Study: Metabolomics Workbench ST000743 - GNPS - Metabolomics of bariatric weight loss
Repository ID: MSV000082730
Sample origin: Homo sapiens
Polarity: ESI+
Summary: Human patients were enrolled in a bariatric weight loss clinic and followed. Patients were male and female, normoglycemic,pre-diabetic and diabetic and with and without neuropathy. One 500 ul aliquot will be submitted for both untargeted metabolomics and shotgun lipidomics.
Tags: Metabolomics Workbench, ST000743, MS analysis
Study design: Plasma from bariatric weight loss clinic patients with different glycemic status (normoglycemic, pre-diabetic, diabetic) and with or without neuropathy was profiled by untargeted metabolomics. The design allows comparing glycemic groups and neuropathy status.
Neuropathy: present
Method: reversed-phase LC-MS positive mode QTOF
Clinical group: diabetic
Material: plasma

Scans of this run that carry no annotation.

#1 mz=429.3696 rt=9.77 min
mz_values <- c(121.105, 137.097, 149.098, 163.112, 165.090, 175.111, 177.087, 179.112, 191.108, 205.123, 219.145, 359.293, 401.351, 429.375)
intensity_values <- c(10, 14, 17, 48, 171, 17, 14, 14, 29, 29, 18, 19, 12, 999)

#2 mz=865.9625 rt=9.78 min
mz_values <- c(88.112, 545.452, 565.508, 576.525, 577.519, 578.514, 599.508, 601.530, 602.523, 606.546, 797.648, 797.676, 805.610, 848.716)
intensity_values <- c(498, 380, 339, 293, 538, 999, 424, 275, 433, 585, 685, 307, 505, 306)

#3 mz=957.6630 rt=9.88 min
mz_values <- c(623.501, 823.713, 875.707, 899.706, 913.688, 939.834, 957.673)
intensity_values <- c(26, 26, 156, 578, 23, 37, 999)

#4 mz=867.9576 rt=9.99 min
mz_values <- c(523.465, 551.511, 563.796, 565.806, 576.516, 578.527, 579.519, 580.529, 586.582, 594.530, 601.516, 604.536, 611.880, 853.758)
intensity_values <- c(477, 327, 495, 551, 334, 502, 670, 335, 393, 424, 768, 342, 999, 406)

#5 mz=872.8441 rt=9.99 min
mz_values <- c(572.478, 573.487, 574.493, 575.497, 576.508, 577.512, 597.491, 598.493, 599.498, 600.509, 601.512, 603.529, 837.728, 855.738)
intensity_values <- c(167, 422, 700, 821, 672, 692, 166, 553, 692, 354, 434, 87, 175, 999)

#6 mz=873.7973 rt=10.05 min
mz_values <- c(550.493, 551.495, 552.497, 573.485, 574.492, 575.498, 576.506, 577.513, 578.515, 598.490, 599.496, 600.503, 602.521, 856.743)
intensity_values <- c(237, 379, 246, 224, 395, 515, 773, 531, 467, 230, 530, 578, 246, 999)

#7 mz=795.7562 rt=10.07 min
mz_values <- c(495.441, 496.446, 521.459, 522.461, 523.474, 524.477, 549.489, 550.492, 551.505, 552.506, 577.519, 578.525)
intensity_values <- c(278, 586, 550, 999, 235, 460, 278, 603, 64, 140, 200, 496)

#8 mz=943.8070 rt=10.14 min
mz_values <- c(88.113, 89.116)
intensity_values <- c(999, 117)

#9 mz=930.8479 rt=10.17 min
mz_values <- c(74.099, 88.114, 102.091, 102.128, 627.544, 648.616, 648.651, 912.857, 913.914, 927.760, 927.821, 927.910, 930.843)
intensity_values <- c(24, 14, 7, 155, 8, 7, 7, 7, 13, 8, 9, 12, 999)

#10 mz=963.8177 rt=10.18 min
mz_values <- c(59.063, 599.517, 601.523, 862.766, 878.735, 903.745, 905.751, 905.788, 946.868, 963.818)
intensity_values <- c(40, 15, 9, 7, 155, 32, 16, 8, 6, 999)

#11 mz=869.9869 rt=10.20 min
mz_values <- c(549.486, 571.475, 573.477, 575.503, 577.528, 587.572, 588.597, 597.508, 782.584, 811.600, 811.635, 835.725, 852.702, 855.769)
intensity_values <- c(318, 519, 974, 999, 326, 822, 658, 464, 758, 734, 386, 314, 317, 436)

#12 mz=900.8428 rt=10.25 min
mz_values <- c(575.505, 576.509, 577.513, 599.502, 600.508, 601.513, 602.523, 603.527, 604.539, 605.542, 626.524, 627.528, 865.758, 883.768)
intensity_values <- c(94, 206, 224, 322, 712, 872, 704, 829, 439, 474, 229, 306, 159, 999)
